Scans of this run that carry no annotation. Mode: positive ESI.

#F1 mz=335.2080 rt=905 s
159.116|100 119.086|47 105.070|45 187.112|45 95.085|39 93.070|38 149.061|37 205.122|35 81.069|31 121.100|28 197.134|26 91.053|25 117.071|23 69.069|21 131.085|21 147.079|20 271.206|20 147.115|19 107.086|19 149.135|18 145.099|18 149.089|18 160.123|17 135.082|17 215.147|16 163.110|16 79.054|16 133.104|16

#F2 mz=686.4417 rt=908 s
335.221|100 299.200|58 317.211|57 336.224|19 300.202|18 318.209|16 205.124|10 271.206|9 281.187|7 352.246|6 255.206|4 187.108|3

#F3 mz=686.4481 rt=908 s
335.220|100 299.199|51 317.210|49 336.224|19 300.207|11 318.213|11 271.205|9 205.121|9 352.239|6 243.139|5 337.227|4 281.184|3 272.211|3

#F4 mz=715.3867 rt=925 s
697.395|100 679.380|67 680.380|40 698.395|35 295.164|34 313.179|33 331.186|29 315.201|20 297.182|16 699.413|15 333.198|14 681.388|14 285.181|14 287.202|13 317.204|12 314.181|12 332.182|11 296.179|10 349.210|10 203.104|9 185.098|8 661.394|8 253.156|7 299.201|7 365.187|7 661.328|7 699.490|6 83.090|6

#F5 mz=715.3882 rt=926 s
697.389|100 679.383|74 698.398|40 313.177|35 331.188|34 680.392|34 315.196|22 295.174|18 699.401|15 297.187|15 333.264|14 333.206|14 681.404|14 285.186|13 661.366|13 351.226|12 329.170|10 662.353|10 643.371|9 633.402|9 296.178|9 349.213|9 332.201|9 159.118|8 681.482|8 229.121|8 203.106|7 317.287|7

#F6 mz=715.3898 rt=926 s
679.383|100 697.395|93 698.396|48 680.381|47 313.180|39 315.195|31 295.169|30 331.196|27 681.392|23 699.396|22 333.208|19 661.404|15 349.201|14 297.177|12 317.209|12 299.203|10 633.390|10 296.158|9 329.165|9 643.347|9 301.181|8 662.367|8 680.666|8 285.187|8 332.195|8 205.123|7 330.183|7 314.174|7

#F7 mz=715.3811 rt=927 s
697.391|100 679.376|72 680.379|37 698.397|36 331.190|34 313.180|31 699.409|19 333.207|15 297.182|15 229.123|13 295.176|13 317.207|12 681.461|12 315.189|12 699.544|12 347.202|11 351.230|9 681.382|9 285.177|9 697.577|9 267.171|8 269.213|8 332.186|8 661.449|8 349.198|7 329.208|7 566.295|7 177.129|7

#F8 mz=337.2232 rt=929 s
189.127|100 177.127|80 161.133|71 159.116|70 283.204|60 149.134|58 95.086|48 301.215|40 81.070|39 147.116|36 119.085|35 93.070|34 121.100|33 105.069|33 109.100|31 107.086|29 151.075|29 123.081|29 133.102|27 137.098|27 67.054|25 69.069|25 135.115|25 125.097|23 255.210|22 284.211|22 265.192|21 153.092|20

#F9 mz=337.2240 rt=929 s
189.127|100 177.128|80 283.204|59 161.132|59 149.132|54 159.117|46 95.085|43 81.070|40 301.215|34 93.070|33 109.102|29 151.074|27 107.086|27 121.102|26 105.071|26 135.117|23 137.098|23 67.053|22 69.069|21 119.086|21 147.116|21 255.210|20 123.080|19 163.114|19 265.196|18 133.100|18 125.095|16 171.117|15

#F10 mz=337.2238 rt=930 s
189.128|100 177.128|88 161.133|75 149.133|71 283.206|62 159.116|61 93.070|44 95.086|40 81.070|38 109.101|36 301.216|36 107.085|35 151.075|30 69.069|29 121.101|29 105.070|29 119.086|28 137.096|26 123.080|26 255.211|23 125.098|23 147.118|23 67.054|22 133.101|22 163.112|19 135.117|18 171.119|18 265.195|17

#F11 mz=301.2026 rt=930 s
177.128|100 189.126|99 93.068|80 159.116|73 119.084|65 81.069|59 107.083|57 149.130|56 105.070|55 161.131|48 283.205|46 95.084|40 109.100|38 147.117|33 145.104|32 79.052|30 137.099|29 121.101|28 133.102|25 171.119|24 191.140|24 131.087|24 213.129|23 163.112|21 69.072|21 147.077|21 157.098|21 151.080|20

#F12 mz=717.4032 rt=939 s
699.407|100 700.410|62 333.209|53 297.183|32 317.205|32 331.191|31 315.196|28 351.213|27 681.388|25 700.490|22 682.406|19 299.209|18 313.173|17 335.217|14 701.415|14 285.192|13 287.200|12 177.128|12 334.213|11 316.195|11 369.221|11 314.183|9 653.412|9 269.190|9 332.187|9 267.167|8 303.176|8 347.182|8

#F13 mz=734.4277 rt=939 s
699.412|100 700.416|56 333.208|30 701.409|22 351.257|21 681.420|21 315.189|20 351.221|17 682.406|17 717.404|16 299.202|12 349.194|12 369.227|11 663.387|10 316.203|9 718.458|8 331.186|8 313.172|8 352.212|7 680.426|7 205.115|7 335.211|7 203.115|6 288.204|6 653.424|6 281.141|6 297.181|6 365.172|6

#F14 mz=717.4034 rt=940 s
699.411|100 315.193|43 700.406|35 297.184|30 351.221|28 333.207|27 681.399|24 331.186|20 313.178|17 682.390|14 701.400|12 314.179|11 369.243|10 317.217|9 335.222|9 349.194|8 316.198|8 298.185|7 365.185|7 352.211|7 269.188|7 717.408|7 177.127|6 287.221|6 334.199|6 303.202|6 281.192|5 299.193|5

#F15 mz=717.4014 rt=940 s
699.410|100 700.410|45 315.193|41 297.180|34 351.211|30 333.205|30 681.394|23 331.187|20 682.401|14 177.125|12 299.203|11 701.423|11 313.182|11 287.199|10 369.223|9 332.197|8 349.201|8 645.362|8 285.185|8 297.241|8 298.184|8 314.178|8 335.208|8 700.557|8 681.524|7 203.106|7 317.206|7 316.202|6

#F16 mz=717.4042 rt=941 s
699.409|100 700.418|35 315.194|32 297.182|26 333.205|25 681.391|22 351.218|21 331.190|16 700.505|16 682.412|14 701.410|13 313.173|10 298.197|10 369.227|9 177.128|8 316.218|8 287.197|7 335.217|7 269.185|7 334.212|6 299.200|5 663.381|5 271.205|5 317.210|5 683.509|5 296.164|4 367.195|4 295.174|4

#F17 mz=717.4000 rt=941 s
699.412|100 700.410|48 315.194|28 297.183|24 333.203|20 351.218|18 681.393|16 331.194|14 701.426|12 682.400|11 299.192|11 681.470|10 313.179|10 332.182|9 316.197|7 269.194|6 335.227|6 267.176|6 285.181|6 329.180|5 369.232|5 663.379|5 317.206|5 370.224|5 149.128|5 665.386|5 298.188|5 177.128|5

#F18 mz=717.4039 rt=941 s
699.410|100 700.411|49 315.197|35 333.204|23 681.399|19 313.186|18 351.212|16 331.192|15 297.183|14 701.419|13 682.418|11 269.194|11 299.199|11 317.212|8 285.184|8 663.405|8 334.201|7 683.420|7 177.126|7 665.412|6 316.205|6 205.121|5 295.177|5 298.188|5 287.196|5 369.237|5 329.176|5 349.196|5

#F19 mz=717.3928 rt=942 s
699.404|100 700.413|55 315.195|36 297.182|30 333.210|25 351.207|24 681.417|19 682.386|19 331.189|18 287.201|11 335.231|11 295.169|11 177.123|11 316.191|10 665.409|10 303.200|10 349.199|10 313.177|10 319.216|10 299.196|10 317.217|10 285.183|9 301.204|9 347.195|9 334.204|8 663.393|8 701.394|8 369.227|7

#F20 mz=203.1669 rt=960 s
105.069|100 119.083|61 147.117|53 91.053|40 133.101|39 95.086|26 81.070|24 161.131|24 67.055|19 109.101|16 79.055|15 145.098|14 121.100|13 107.092|11 106.075|11 69.069|10 93.071|9 173.133|8 160.127|8 148.119|6 159.123|6 117.073|6 77.039|5 96.087|5 131.089|5 103.055|5 134.104|5 94.083|5

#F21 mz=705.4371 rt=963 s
317.208|100 335.222|61 299.200|56 205.123|36 318.213|27 315.199|19 300.194|16 271.227|14 149.057|13 336.228|13 271.198|13 243.134|12 669.443|11 333.201|11 353.225|11 297.181|9 206.132|8 319.200|8 255.202|8 253.194|7 301.207|7 668.416|7 298.185|7 188.105|6 111.076|6 316.237|6 369.221|6 613.408|6

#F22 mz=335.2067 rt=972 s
159.116|100 149.060|64 187.114|59 119.085|47 105.071|39 81.070|29 205.124|29 109.102|29 107.086|26 95.085|26 93.070|25 133.096|24 121.102|23 91.054|21 147.077|19 163.076|19 161.092|19 79.055|19 253.193|18 123.077|18 271.203|17 131.084|16 83.084|16 243.138|15 171.112|15 147.117|14 145.100|14 213.169|14

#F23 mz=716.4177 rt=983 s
333.205|100 315.194|90 297.184|28 334.209|26 287.199|15 335.212|14 298.195|13 316.192|12 269.188|11 317.210|10 205.118|10 351.216|10 331.188|10 313.184|9 299.203|9 183.123|9 349.201|8 336.223|8 681.386|8 241.122|7 145.072|7 273.171|7 161.094|7 337.289|7 195.128|6 241.193|6 288.189|6 175.134|6

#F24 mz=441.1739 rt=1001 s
243.061|100 271.060|59 135.116|59 153.018|52 289.068|34 69.070|25 97.065|24 153.127|19 93.071|18 244.065|18 107.087|16 272.057|16 79.054|13 215.073|13 195.028|11 136.119|9 95.087|8 68.076|6 271.158|6 149.030|5 109.095|5 422.987|5 81.073|5 290.077|5 67.055|5 83.049|5 83.085|4 154.020|4

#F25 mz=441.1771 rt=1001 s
243.065|100 135.118|84 271.062|71 153.018|67 289.070|48 97.067|32 79.053|31 69.070|30 93.069|26 107.084|23 136.117|22 215.067|20 149.022|20 244.069|17 67.054|10 153.129|9 195.028|9 272.065|9 83.089|7 109.097|7 70.075|7 80.055|6 111.082|6 94.074|6 167.025|6 216.067|5 197.047|5 290.098|5

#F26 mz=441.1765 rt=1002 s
243.067|100 271.059|87 135.117|85 153.018|79 289.067|54 97.064|36 69.069|32 149.024|29 107.084|23 244.074|22 136.119|18 272.059|18 215.074|17 93.071|17 79.054|17 95.086|15 83.083|13 290.072|12 153.127|12 109.097|10 272.098|8 195.024|7 154.021|7 216.069|7 81.071|6 108.085|6 67.055|6

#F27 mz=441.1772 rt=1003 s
243.065|100 271.059|99 153.018|78 135.118|71 289.068|40 97.064|38 93.069|33 107.081|30 79.052|25 244.067|23 69.070|23 215.070|22 272.060|16 195.026|15 153.128|13 83.085|12 136.117|12 95.085|12 290.066|12 81.070|10 109.103|8 149.030|7 67.052|7 185.852|7 163.045|6 291.087|6 71.046|5

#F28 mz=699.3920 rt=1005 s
315.196|100 297.185|51 317.210|49 335.221|35 205.120|31 299.198|29 333.207|23 318.212|20 298.189|17 269.190|16 316.197|15 271.209|11 195.125|10 300.200|10 187.104|9 681.384|9 159.132|8 313.170|7 270.192|7 199.155|7 279.169|7 259.136|7 119.085|7 347.184|6 331.182|6 111.078|6 311.151|6 318.270|6

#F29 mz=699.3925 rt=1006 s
315.195|100 297.187|47 317.208|47 333.209|33 205.123|30 299.200|28 335.225|25 316.196|24 298.189|22 269.191|19 331.189|10 271.200|9 318.227|9 147.081|9 177.123|8 300.205|7 149.059|7 311.163|7 241.124|7 155.109|6 193.118|5 279.175|5 187.108|5 225.252|5 239.146|5 253.220|5 646.376|5 152.084|5

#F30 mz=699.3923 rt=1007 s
315.193|100 297.184|58 317.211|54 299.201|29 333.201|26 316.197|23 205.123|22 335.231|18 269.187|16 183.130|11 334.204|11 298.184|10 149.061|9 313.169|9 318.212|9 147.081|7 69.067|7 331.184|7 314.180|7 271.200|6 335.304|6 287.194|6 206.128|6 241.147|6 251.212|6 279.169|6 298.258|6 173.137|5

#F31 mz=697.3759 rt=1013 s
315.192|100 297.190|65 333.204|30 331.191|24 313.176|21 187.111|19 316.204|18 253.193|14 269.195|12 296.168|12 205.120|12 633.353|11 298.190|11 643.373|10 159.114|10 295.168|10 175.114|9 147.107|9 303.185|8 279.163|8 173.095|8 661.487|8 267.185|7 334.256|7 241.126|7 203.105|7 617.666|7 286.180|7

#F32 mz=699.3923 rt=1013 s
315.196|100 297.184|62 316.194|20 205.121|19 333.205|19 298.184|15 299.202|15 269.188|13 241.119|12 187.114|9 279.174|8 159.117|8 317.205|7 331.186|7 335.221|6 251.180|6 149.065|6 287.188|6 147.078|5 195.114|5 334.213|5 269.251|5 215.126|5 683.377|5 109.062|4 313.176|4 163.110|4 259.131|4

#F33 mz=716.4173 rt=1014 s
315.193|100 297.188|28 333.204|18 269.194|17 316.196|16 349.207|9 331.196|9 205.123|8 334.204|8 335.224|7 317.208|6 129.080|5 313.168|5 241.115|5 287.192|5 279.166|4 298.184|4 273.190|4 253.256|4 159.117|3 251.182|3 548.684|3

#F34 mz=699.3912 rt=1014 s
315.194|100 297.184|66 316.198|24 269.188|20 298.187|15 205.123|14 333.205|13 187.109|9 241.119|7 195.116|5 317.208|5 159.115|5 147.078|5 279.173|4 251.176|4 259.131|4 331.189|4 149.061|4 175.112|3 270.188|3 349.192|3

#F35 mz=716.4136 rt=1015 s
315.195|100 297.184|43 333.205|24 316.200|19 317.199|15 269.190|13 298.191|11 205.124|10 297.248|9 331.183|7 187.112|7 334.208|7 251.174|6 349.205|6 135.079|5 270.189|4 645.391|4 189.088|4 683.452|4 175.115|4 241.114|3 171.123|3 367.196|3 697.394|3 713.235|3 287.200|3 299.215|3 316.268|3

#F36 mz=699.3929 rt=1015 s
315.195|100 297.186|61 316.197|23 269.189|16 333.205|13 205.124|12 298.185|12 187.112|7 331.185|5 251.180|5 279.172|5 270.191|4 334.205|4 147.081|4 241.123|4 253.191|3 149.059|3 159.119|3 317.204|3

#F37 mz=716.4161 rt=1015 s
315.194|100 297.184|46 316.197|27 333.202|18 269.190|14 298.193|9 205.125|7 331.199|7 187.115|6 334.226|5 147.114|4 251.177|4 195.117|4 332.188|4 317.202|4 165.087|3 313.170|3 279.168|3 159.121|3 367.222|3 666.662|3

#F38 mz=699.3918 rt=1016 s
315.194|100 297.184|66 316.198|21 269.188|18 205.122|14 298.189|14 333.201|10 187.112|7 279.172|5 331.190|5 147.081|5 241.122|4 251.181|4 270.190|3 253.192|3

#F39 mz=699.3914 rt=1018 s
315.195|100 297.184|59 316.198|22 269.189|17 205.123|16 298.188|15 333.202|11 317.201|6 331.189|5 241.124|5 147.079|4 187.114|4 159.116|4 149.057|4 195.115|4 279.173|4 251.178|3 334.208|3 299.196|3 270.193|3

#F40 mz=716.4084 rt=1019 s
315.192|100 297.184|54 333.205|19 316.196|17 317.208|12 269.193|11 335.219|10 205.125|9 298.193|8 331.186|8 299.198|8 334.208|7 187.113|5 279.169|5 271.204|4 195.116|4 313.173|4 349.202|4 135.080|3

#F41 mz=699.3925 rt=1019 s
315.194|100 297.184|64 316.199|22 269.188|22 205.123|14 298.186|13 333.209|11 317.208|8 299.198|8 187.111|7 335.217|6 331.182|6 251.180|5 147.080|5 241.119|5 159.117|5 279.172|4 259.131|4 253.193|3 270.192|3 129.069|3

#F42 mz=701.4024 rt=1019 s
315.194|100 297.184|70 316.199|40 317.209|30 269.190|27 298.189|25 205.121|20 333.204|18 299.200|17 335.218|14 331.187|11 187.115|11 147.080|8 270.195|8 149.061|8 271.197|8 313.178|7 251.184|7 334.211|7 318.218|6 259.140|5 300.199|5 349.191|5 336.218|5 195.122|5 206.126|4 253.199|4 177.126|4

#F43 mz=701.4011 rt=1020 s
315.192|100 297.185|68 316.201|46 317.209|46 299.199|32 298.190|25 335.219|24 333.205|22 205.122|21 269.192|14 187.113|13 331.189|12 271.203|11 159.114|9 270.196|8 318.221|8 195.123|7 279.177|7 313.182|7 334.205|6 147.098|6 336.223|6 281.195|5 251.179|5 241.123|5 259.137|5 231.139|4 233.117|4

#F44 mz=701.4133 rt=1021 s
315.193|100 297.183|70 317.208|36 316.199|36 299.198|30 298.187|26 335.217|24 333.202|23 205.122|21 187.111|15 331.196|14 269.190|12 271.205|11 313.180|9 334.211|9 300.195|9 279.171|8 318.216|8 270.193|6 253.188|6 251.179|6 149.061|6 243.142|6 241.115|5 175.112|5 349.197|5 147.083|5 255.217|5

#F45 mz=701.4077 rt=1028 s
317.210|100 299.201|77 335.220|66 205.123|32 271.204|24 300.204|21 318.213|20 336.228|14 253.191|13 315.193|13 149.059|11 281.190|10 331.189|9 187.112|8 243.138|8 261.146|8 313.185|8 333.210|7 159.117|7 301.208|6 297.188|6 272.207|6 316.202|5 319.212|5 259.170|5 289.208|5 255.204|5 139.114|5

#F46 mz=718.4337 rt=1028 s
317.209|100 335.219|84 299.198|69 205.121|25 318.208|21 336.226|21 300.199|19 271.213|18 331.190|18 315.188|12 281.196|11 349.200|10 149.060|10 187.104|9 297.174|9 351.211|9 177.124|8 203.107|8 272.214|7 285.201|7 316.194|7 367.211|7 243.131|7 333.206|6 282.181|5 149.137|5 253.195|5 151.072|5

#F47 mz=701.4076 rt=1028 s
317.208|100 299.200|72 335.220|53 205.122|29 271.205|27 318.216|21 300.203|15 281.190|11 149.059|11 331.188|9 336.224|8 261.148|7 313.176|6 349.200|6 243.142|6 253.192|6 206.120|6 159.118|5 315.194|5 187.111|5 272.206|5 297.183|4 332.195|4 151.071|4 255.213|4 333.200|4 259.167|3 316.198|3

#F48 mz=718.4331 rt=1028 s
317.208|100 335.221|95 299.197|79 271.205|21 336.227|17 318.213|16 331.193|15 205.117|15 300.201|15 313.175|8 281.198|7 349.197|7 315.189|7 253.191|6 314.187|6 269.180|6 149.056|6 333.201|6 332.193|5 351.224|5 243.133|4 297.191|4 319.221|4 177.131|4 301.209|4 350.205|4 119.053|4 337.224|4

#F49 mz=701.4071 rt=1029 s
317.210|100 299.200|90 335.222|62 205.122|34 271.204|27 318.216|21 300.203|20 336.224|15 281.188|12 331.187|11 149.059|9 243.137|8 253.193|7 187.111|7 315.193|6 313.179|6 255.209|5 159.115|5 206.129|5 261.142|4 259.172|4 349.201|4 332.195|4 149.132|3 272.212|3 333.209|3

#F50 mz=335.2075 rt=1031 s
159.115|100 149.059|79 187.114|65 119.085|43 95.086|39 109.101|37 205.125|36 105.070|31 197.130|28 81.069|26 160.117|26 163.108|25 93.069|23 69.070|20 107.085|20 83.086|20 91.052|19 135.079|18 163.079|18 243.136|18 281.192|17 271.206|17 79.054|16 145.105|16 117.069|16 131.085|16 145.063|15 188.115|15

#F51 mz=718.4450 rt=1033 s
317.209|100 335.219|80 299.202|58 318.213|22 205.122|20 336.220|17 300.202|16 271.211|14 281.183|7 349.200|7 333.199|6 187.111|6 331.206|6 149.058|6 231.135|6 179.144|5 319.209|5 203.112|4 253.194|4 261.140|4 243.136|4 272.247|4 336.310|4 179.107|3 188.112|3 315.189|3 151.078|3 206.121|3

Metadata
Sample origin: Eremophila glutinosa
Mass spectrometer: micrOTOF-Q II
Preparation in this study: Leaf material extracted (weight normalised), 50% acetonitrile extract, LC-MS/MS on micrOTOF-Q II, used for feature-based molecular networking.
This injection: phylogenetic clade: h12; material: leaf extract; setting: eremean
Dataset: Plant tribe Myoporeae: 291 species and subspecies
